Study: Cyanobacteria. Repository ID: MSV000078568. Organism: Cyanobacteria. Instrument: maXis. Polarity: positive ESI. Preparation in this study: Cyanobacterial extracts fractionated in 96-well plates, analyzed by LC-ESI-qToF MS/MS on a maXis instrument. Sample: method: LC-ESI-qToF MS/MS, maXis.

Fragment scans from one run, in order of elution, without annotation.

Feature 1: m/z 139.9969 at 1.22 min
mz_array <- c(116.006, 106.999, 97.993, 107.997, 117.004, 125.011, 108.994, 100.008, 121.087, 122.975, 98.990, 119.013, 128.024, 113.080)
intensity_array <- c(999, 514, 488, 147, 124, 120, 109, 85, 78, 74, 71, 71, 67, 65)

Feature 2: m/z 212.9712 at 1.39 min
mz_array <- c(146.007, 137.001, 116.005, 107.000, 176.010, 97.994, 147.007, 134.978, 135.050, 137.998, 117.003, 99.984, 170.016, 177.130)
intensity_array <- c(999, 599, 262, 175, 138, 104, 68, 59, 55, 55, 52, 37, 37, 35)

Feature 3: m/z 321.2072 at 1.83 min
mz_array <- c(162.974, 240.989, 180.985, 164.968, 311.837, 159.121, 187.936, 258.995, 231.144, 260.991, 107.053, 256.915, 241.993, 242.954)
intensity_array <- c(999, 448, 296, 117, 85, 81, 81, 81, 80, 70, 67, 66, 64, 64)

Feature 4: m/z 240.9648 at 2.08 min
mz_array <- c(162.974, 180.985, 198.997, 163.978, 197.970, 165.956, 177.093, 100.078, 225.044, 222.098, 224.927, 165.093, 50.954, 134.974)
intensity_array <- c(999, 268, 86, 84, 58, 54, 54, 53, 51, 50, 50, 49, 47, 47)

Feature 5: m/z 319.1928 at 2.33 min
mz_array <- c(240.987, 162.973, 180.984, 163.974, 190.977, 242.980, 137.131, 239.001, 188.122, 283.850, 241.990, 166.990, 266.060, 164.973)
intensity_array <- c(999, 781, 276, 130, 92, 89, 84, 82, 70, 68, 66, 65, 61, 55)

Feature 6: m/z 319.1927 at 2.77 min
mz_array <- c(162.974, 240.989, 180.984, 259.001, 185.118, 242.991, 227.037, 250.151, 203.993, 241.071, 172.071, 223.022, 198.993, 235.162)
intensity_array <- c(999, 804, 508, 141, 133, 124, 100, 100, 98, 98, 97, 97, 95, 93)

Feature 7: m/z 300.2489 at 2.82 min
mz_array <- c(140.142, 220.934, 223.943, 257.247, 179.961, 221.959, 123.116, 162.974, 282.142, 100.999, 291.764, 209.148, 261.850, 263.736)
intensity_array <- c(999, 342, 293, 273, 269, 269, 232, 232, 232, 220, 220, 212, 212, 212)

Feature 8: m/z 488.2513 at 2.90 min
mz_array <- c(271.059, 265.003, 350.057, 396.474, 286.976, 378.701, 430.997, 308.149, 333.119, 281.137, 470.280, 452.277, 468.122, 339.080)
intensity_array <- c(999, 980, 886, 886, 848, 848, 848, 829, 811, 773, 754, 735, 735, 716)

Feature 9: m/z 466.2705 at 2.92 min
mz_array <- c(412.286, 413.291, 430.297, 337.252, 431.294, 448.313, 338.255, 199.148, 319.238, 249.930, 263.116, 200.162, 307.974, 303.193)
intensity_array <- c(999, 488, 462, 189, 179, 155, 117, 100, 86, 74, 73, 69, 67, 64)

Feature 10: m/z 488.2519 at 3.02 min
mz_array <- c(413.266, 470.297, 378.139, 422.953, 430.294, 486.234, 486.085, 307.241, 278.002, 485.323, 195.113, 472.346, 364.667, 279.102)
intensity_array <- c(999, 613, 339, 315, 315, 297, 280, 274, 268, 268, 262, 262, 256, 250)

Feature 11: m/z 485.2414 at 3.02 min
mz_array <- c(470.287, 233.057, 405.078, 255.183, 402.108, 123.041, 280.173, 136.974, 227.012, 375.192, 467.308, 366.212, 314.055, 316.851)
intensity_array <- c(999, 673, 576, 565, 565, 532, 521, 510, 510, 489, 478, 467, 456, 456)

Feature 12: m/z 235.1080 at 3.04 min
mz_array <- c(204.106, 208.947, 197.024, 171.148, 121.100, 166.915, 172.957, 212.956, 165.994, 200.058, 206.092, 156.942, 158.963, 202.075)
intensity_array <- c(999, 983, 968, 907, 845, 799, 799, 799, 769, 753, 753, 722, 707, 707)

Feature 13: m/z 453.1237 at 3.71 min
mz_array <- c(325.782, 367.103, 390.174, 199.020, 379.195, 226.134, 315.015, 201.055, 310.041, 193.028, 296.160, 301.854, 236.184, 347.930)
intensity_array <- c(999, 999, 866, 799, 782, 733, 733, 716, 682, 633, 633, 616, 599, 599)

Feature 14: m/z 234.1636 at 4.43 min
mz_array <- c(105.034, 208.958, 146.007, 154.050, 201.865, 153.083, 228.937, 128.061, 179.960, 168.926, 203.943, 198.961, 200.961, 133.064)
intensity_array <- c(999, 408, 345, 345, 339, 314, 314, 308, 308, 301, 276, 270, 270, 264)

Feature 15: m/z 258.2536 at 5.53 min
mz_array <- c(256.260, 135.118, 256.299, 176.112, 151.115, 215.993, 137.097, 173.130, 214.994, 232.023, 175.059, 177.021, 193.122, 241.162)
intensity_array <- c(999, 854, 580, 504, 495, 487, 478, 478, 478, 469, 461, 435, 435, 401)

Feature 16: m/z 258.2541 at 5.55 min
mz_array <- c(256.264, 171.820, 119.875, 181.085, 143.142, 212.925, 196.059, 246.873, 203.907, 230.936, 256.296, 139.116, 188.152, 154.942)
intensity_array <- c(999, 339, 316, 310, 281, 281, 276, 276, 270, 270, 270, 264, 264, 258)

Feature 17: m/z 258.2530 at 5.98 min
mz_array <- c(256.300, 197.979, 256.264, 189.167, 179.964, 135.058, 236.960, 164.087, 182.903, 70.934, 243.179, 51.988, 207.172, 243.933)
intensity_array <- c(999, 244, 210, 171, 157, 145, 138, 121, 118, 116, 116, 113, 109, 106)

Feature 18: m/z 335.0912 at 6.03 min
mz_array <- c(258.279, 269.016, 302.039, 254.930, 105.068, 139.145, 168.031, 256.301, 333.174, 251.851, 264.975, 331.209, 259.872, 333.118)
intensity_array <- c(999, 936, 873, 857, 825, 746, 682, 682, 650, 634, 603, 603, 587, 587)

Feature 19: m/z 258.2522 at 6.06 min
mz_array <- c(256.301, 147.117, 133.068, 219.017, 227.157, 172.077, 197.979, 121.041, 233.071, 238.255, 151.146, 189.159, 113.056, 123.086)
intensity_array <- c(999, 185, 179, 179, 179, 172, 172, 168, 161, 155, 151, 151, 148, 144)

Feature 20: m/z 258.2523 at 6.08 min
mz_array <- c(256.301, 256.262, 182.077, 216.003, 179.963, 243.173, 141.091, 179.077, 215.059, 169.197, 206.031, 178.051, 216.093, 101.948)
intensity_array <- c(999, 607, 392, 379, 353, 340, 333, 300, 300, 281, 281, 274, 274, 268)

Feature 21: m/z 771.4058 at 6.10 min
mz_array <- c(414.831, 307.162, 214.156, 702.335, 665.227, 255.986, 301.210, 696.220, 263.926, 642.149, 719.937, 727.968, 351.099, 383.204)
intensity_array <- c(999, 909, 880, 790, 760, 716, 716, 701, 671, 671, 671, 671, 656, 656)

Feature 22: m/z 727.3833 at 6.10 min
mz_array <- c(333.167, 400.790, 623.915, 592.984, 344.142, 488.759, 158.969, 385.080, 468.779, 613.109, 727.375, 492.157, 484.856, 609.938)
intensity_array <- c(999, 962, 925, 851, 832, 832, 814, 814, 795, 795, 795, 777, 740, 721)

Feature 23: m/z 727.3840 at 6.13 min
mz_array <- c(226.953, 107.968, 554.855, 513.445, 692.980, 708.488, 132.985, 661.430, 270.976, 397.162, 425.264, 629.221, 435.228, 684.239)
intensity_array <- c(999, 728, 678, 666, 666, 592, 580, 580, 567, 567, 555, 555, 543, 543)

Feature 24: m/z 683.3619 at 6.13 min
mz_array <- c(597.321, 419.232, 267.023, 528.854, 622.873, 175.960, 157.874, 469.288, 149.096, 550.754, 624.662, 598.336, 546.652, 357.151)
intensity_array <- c(999, 762, 710, 710, 631, 578, 552, 552, 539, 539, 539, 526, 500, 486)

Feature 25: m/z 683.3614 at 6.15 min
mz_array <- c(288.921, 589.745, 531.182, 516.114, 588.256, 578.820, 199.098, 597.334, 175.042, 552.680, 350.865, 679.466, 437.864, 442.896)
intensity_array <- c(999, 834, 794, 698, 684, 670, 657, 629, 615, 615, 602, 588, 561, 561)

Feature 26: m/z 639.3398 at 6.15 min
mz_array <- c(226.952, 533.307, 180.190, 303.113, 331.188, 436.851, 155.072, 214.066, 584.723, 401.238, 531.186, 507.134, 518.137, 546.843)
intensity_array <- c(999, 894, 806, 754, 754, 736, 719, 719, 719, 666, 666, 648, 648, 648)

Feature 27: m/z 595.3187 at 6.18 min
mz_array <- c(529.092, 155.072, 143.083, 509.271, 331.891, 257.150, 371.159, 331.155, 288.916, 480.267, 202.077, 460.860, 338.068, 398.826)
intensity_array <- c(999, 874, 843, 843, 733, 702, 687, 671, 655, 640, 609, 609, 593, 593)

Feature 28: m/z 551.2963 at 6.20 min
mz_array <- c(549.181, 452.974, 188.080, 395.111, 422.871, 466.244, 490.971, 475.734, 361.856, 220.927, 478.816, 527.990, 188.913, 218.073)
intensity_array <- c(999, 847, 772, 772, 757, 681, 681, 605, 590, 575, 575, 575, 560, 545)

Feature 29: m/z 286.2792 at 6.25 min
mz_array <- c(284.164, 284.328, 105.079, 239.024, 192.187, 225.183, 138.944, 231.961, 262.133, 268.296, 284.299, 181.123, 140.982, 270.056)
intensity_array <- c(999, 987, 670, 634, 611, 611, 600, 552, 552, 552, 552, 541, 529, 529)

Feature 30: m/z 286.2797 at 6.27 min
mz_array <- c(284.293, 284.167, 284.332, 220.931, 268.298, 189.173, 175.947, 267.264, 284.237, 218.000, 242.904, 265.099, 83.051, 149.938)
intensity_array <- c(999, 587, 551, 339, 279, 260, 242, 242, 242, 236, 236, 236, 230, 230)

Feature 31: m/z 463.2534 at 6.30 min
mz_array <- c(377.191, 199.092, 461.284, 423.137, 257.019, 321.886, 171.066, 289.184, 169.081, 271.192, 337.160, 383.003, 243.115, 276.124)
intensity_array <- c(999, 856, 703, 622, 520, 520, 510, 510, 459, 459, 459, 459, 438, 438)

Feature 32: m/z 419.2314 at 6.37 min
mz_array <- c(350.890, 155.068, 309.211, 391.213, 142.060, 370.869, 356.855, 201.888, 391.382, 285.107, 358.126, 282.905, 289.922, 394.159)
intensity_array <- c(999, 711, 629, 602, 588, 588, 575, 561, 561, 547, 547, 534, 534, 534)

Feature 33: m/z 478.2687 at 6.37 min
mz_array <- c(434.262, 450.284, 412.663, 285.134, 358.066, 476.332, 313.202, 393.049, 405.271, 173.087, 308.197, 422.123, 419.177, 387.279)
intensity_array <- c(999, 717, 547, 471, 471, 452, 434, 434, 434, 424, 424, 415, 405, 387)

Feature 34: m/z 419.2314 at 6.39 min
mz_array <- c(378.085, 320.318, 383.202, 288.922, 367.893, 241.162, 92.014, 384.192, 128.152, 215.987, 352.938, 222.935, 369.029, 149.024)
intensity_array <- c(999, 967, 870, 854, 854, 838, 822, 822, 806, 806, 790, 741, 693, 677)

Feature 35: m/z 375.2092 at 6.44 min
mz_array <- c(226.244, 278.968, 331.967, 236.931, 347.704, 218.915, 206.941, 272.919, 306.867, 366.436, 277.209, 368.141, 241.099, 279.201)
intensity_array <- c(999, 959, 959, 879, 879, 839, 799, 799, 799, 799, 759, 739, 699, 699)

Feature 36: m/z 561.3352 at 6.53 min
mz_array <- c(288.917, 559.105, 278.185, 293.181, 428.102, 512.771, 344.842, 383.163, 558.403, 473.862, 389.201, 298.071, 263.124, 293.222)
intensity_array <- c(999, 750, 723, 658, 631, 631, 592, 579, 565, 552, 539, 513, 500, 487)

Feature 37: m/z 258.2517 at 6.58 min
mz_array <- c(256.262, 199.006, 56.067, 188.984, 214.925, 120.089, 219.109, 251.095, 201.185, 200.942, 252.993, 151.115, 193.055, 254.007)
intensity_array <- c(999, 756, 743, 705, 692, 615, 615, 590, 577, 564, 564, 551, 551, 551)

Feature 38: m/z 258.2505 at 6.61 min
mz_array <- c(178.990, 256.296, 131.024, 240.154, 186.998, 176.087, 212.163, 235.924, 111.075, 137.097, 149.070, 190.175, 226.113, 238.136)
intensity_array <- c(999, 714, 666, 630, 595, 559, 559, 559, 547, 547, 535, 535, 535, 535)

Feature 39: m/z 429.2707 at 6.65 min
mz_array <- c(226.952, 152.985, 288.930, 388.709, 326.976, 261.100, 350.231, 398.484, 395.408, 368.855, 388.184, 396.104, 307.202, 372.203)
intensity_array <- c(999, 791, 749, 735, 722, 694, 666, 666, 652, 638, 638, 597, 569, 569)

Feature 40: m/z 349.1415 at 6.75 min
mz_array <- c(270.317, 347.122, 271.117, 303.919, 181.086, 214.920, 321.826, 187.873, 249.185, 307.112, 310.139, 346.222, 347.259, 202.890)
intensity_array <- c(999, 406, 390, 390, 382, 365, 365, 325, 292, 292, 292, 292, 292, 284)

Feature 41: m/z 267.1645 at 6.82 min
mz_array <- c(123.113, 265.179, 132.990, 130.162, 172.956, 204.182, 218.020, 144.014, 265.151, 95.082, 223.130, 156.062, 135.056, 192.881)
intensity_array <- c(999, 781, 620, 597, 586, 563, 563, 540, 540, 528, 528, 517, 505, 494)

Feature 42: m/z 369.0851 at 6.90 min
mz_array <- c(166.076, 243.056, 165.068, 196.091, 270.323, 272.140, 354.374, 205.087, 261.075, 140.919, 153.064, 278.284, 156.134, 337.231)
intensity_array <- c(999, 714, 645, 487, 316, 316, 310, 291, 284, 278, 272, 272, 259, 259)

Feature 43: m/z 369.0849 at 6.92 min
mz_array <- c(166.078, 197.056, 243.054, 155.042, 165.075, 109.063, 196.090, 324.325, 256.121, 109.096, 243.935, 280.087, 117.068, 291.068)
intensity_array <- c(999, 792, 758, 530, 530, 523, 463, 442, 423, 402, 382, 342, 335, 329)

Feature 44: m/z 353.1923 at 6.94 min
mz_array <- c(181.085, 195.134, 139.073, 182.087, 239.126, 141.053, 155.064, 351.249, 351.175, 141.082, 181.904, 232.137, 223.160, 125.061)
intensity_array <- c(999, 528, 227, 202, 187, 163, 144, 114, 109, 93, 86, 86, 85, 82)

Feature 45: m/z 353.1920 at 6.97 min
mz_array <- c(181.084, 239.128, 195.135, 139.074, 99.080, 199.094, 350.184, 182.088, 288.920, 131.092, 277.190, 46.066, 140.074, 186.917)
intensity_array <- c(999, 253, 245, 244, 156, 116, 114, 101, 89, 86, 83, 81, 80, 78)

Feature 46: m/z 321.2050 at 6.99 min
mz_array <- c(319.224, 319.187, 137.923, 301.907, 319.265, 316.002, 159.073, 251.111, 302.149, 207.179, 232.927, 243.954, 107.971, 181.121)
intensity_array <- c(999, 597, 337, 331, 331, 319, 290, 290, 290, 284, 284, 284, 278, 260)

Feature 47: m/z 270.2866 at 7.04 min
mz_array <- c(170.011, 210.073, 126.958, 225.934, 124.122, 158.967, 267.864, 173.074, 175.003, 192.944, 219.003, 225.070, 201.984, 229.911)
intensity_array <- c(999, 962, 943, 943, 925, 925, 925, 888, 832, 832, 832, 832, 814, 814)

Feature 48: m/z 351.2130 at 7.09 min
mz_array <- c(349.178, 181.084, 329.095, 332.218, 288.305, 108.057, 139.075, 137.053, 348.729, 139.000, 214.920, 321.105, 331.308, 151.074)
intensity_array <- c(999, 742, 403, 333, 292, 275, 275, 263, 263, 257, 251, 251, 251, 245)

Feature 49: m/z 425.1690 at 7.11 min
mz_array <- c(371.155, 288.919, 214.920, 119.088, 311.254, 168.040, 365.283, 360.937, 292.789, 338.215, 384.082, 386.183, 365.204)
intensity_array <- c(999, 961, 562, 549, 549, 537, 512, 487, 475, 449, 449, 437, 350)

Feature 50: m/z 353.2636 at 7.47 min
mz_array <- c(351.248, 182.089, 195.137, 137.059, 303.182, 267.174, 233.203, 227.126, 194.126, 317.078, 140.075, 207.143, 248.096, 183.106)
intensity_array <- c(999, 721, 578, 556, 556, 428, 413, 406, 383, 383, 376, 376, 376, 368)

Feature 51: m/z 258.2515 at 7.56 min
mz_array <- c(256.265, 145.072, 134.886, 202.007, 241.165, 158.927, 200.776, 243.979, 179.182, 219.870, 239.237, 150.158, 189.166, 218.910)
intensity_array <- c(999, 88, 83, 73, 72, 63, 63, 55, 54, 54, 54, 52, 52, 52)

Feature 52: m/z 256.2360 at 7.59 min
mz_array <- c(219.215, 108.895, 223.110, 116.106, 230.987, 153.962, 185.028, 229.112, 232.923, 225.187, 125.033, 139.075, 207.067, 116.866)
intensity_array <- c(999, 965, 965, 882, 882, 799, 782, 732, 732, 716, 699, 699, 682, 666)

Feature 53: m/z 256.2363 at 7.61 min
mz_array <- c(248.111, 225.999, 186.050, 130.126, 185.914, 254.255, 244.147, 151.155, 192.144, 137.139, 163.009, 143.113, 174.141, 158.970)
intensity_array <- c(999, 864, 847, 813, 813, 779, 762, 745, 745, 728, 695, 678, 678, 661)

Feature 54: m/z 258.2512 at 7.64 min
mz_array <- c(256.262, 133.064, 126.916, 119.086, 198.157, 53.067, 240.274, 241.172, 178.988, 232.937, 175.112, 243.905, 136.093, 177.901)
intensity_array <- c(999, 191, 188, 173, 167, 165, 159, 141, 132, 126, 123, 123, 120, 112)

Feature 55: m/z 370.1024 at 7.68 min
mz_array <- c(338.117, 181.085, 183.100, 367.237, 310.125, 182.090, 311.130, 155.067, 339.121, 199.074, 157.050, 257.138, 342.112, 189.067)
intensity_array <- c(999, 723, 606, 507, 458, 409, 323, 317, 263, 231, 204, 204, 146, 139)

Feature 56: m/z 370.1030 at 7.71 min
mz_array <- c(181.083, 338.119, 310.124, 183.100, 155.066, 339.118, 164.114, 267.113, 295.096, 311.125, 211.127, 193.124, 182.084, 312.131)
intensity_array <- c(999, 908, 888, 661, 377, 282, 226, 224, 210, 200, 187, 179, 167, 159)

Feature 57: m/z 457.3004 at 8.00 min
mz_array <- c(455.154, 147.077, 455.301, 139.106, 389.267, 437.223, 313.272, 433.031, 197.054, 357.200, 387.169, 227.146, 181.086, 373.137)
intensity_array <- c(999, 965, 915, 864, 830, 813, 746, 746, 729, 729, 729, 711, 695, 695)

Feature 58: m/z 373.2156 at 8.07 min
mz_array <- c(183.100, 155.068, 371.164, 257.138, 181.082, 201.112, 339.123, 201.173, 222.094, 262.855, 305.036, 352.264, 371.276, 129.978)
intensity_array <- c(999, 369, 345, 140, 125, 113, 85, 73, 72, 69, 69, 69, 67, 66)

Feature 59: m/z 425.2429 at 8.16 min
mz_array <- c(288.924, 384.183, 334.885, 308.899, 364.370, 220.937, 181.054, 313.212, 407.701, 295.180, 411.410, 197.129, 289.925, 301.146)
intensity_array <- c(999, 678, 544, 464, 446, 428, 419, 401, 401, 393, 384, 357, 339, 339)

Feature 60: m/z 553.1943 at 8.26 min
mz_array <- c(226.957, 91.026, 419.177, 350.902, 274.156, 487.851, 529.166, 220.942, 519.298, 459.286, 506.396, 288.931, 339.145, 418.944)
intensity_array <- c(999, 950, 917, 900, 884, 868, 818, 770, 753, 737, 737, 720, 704, 704)
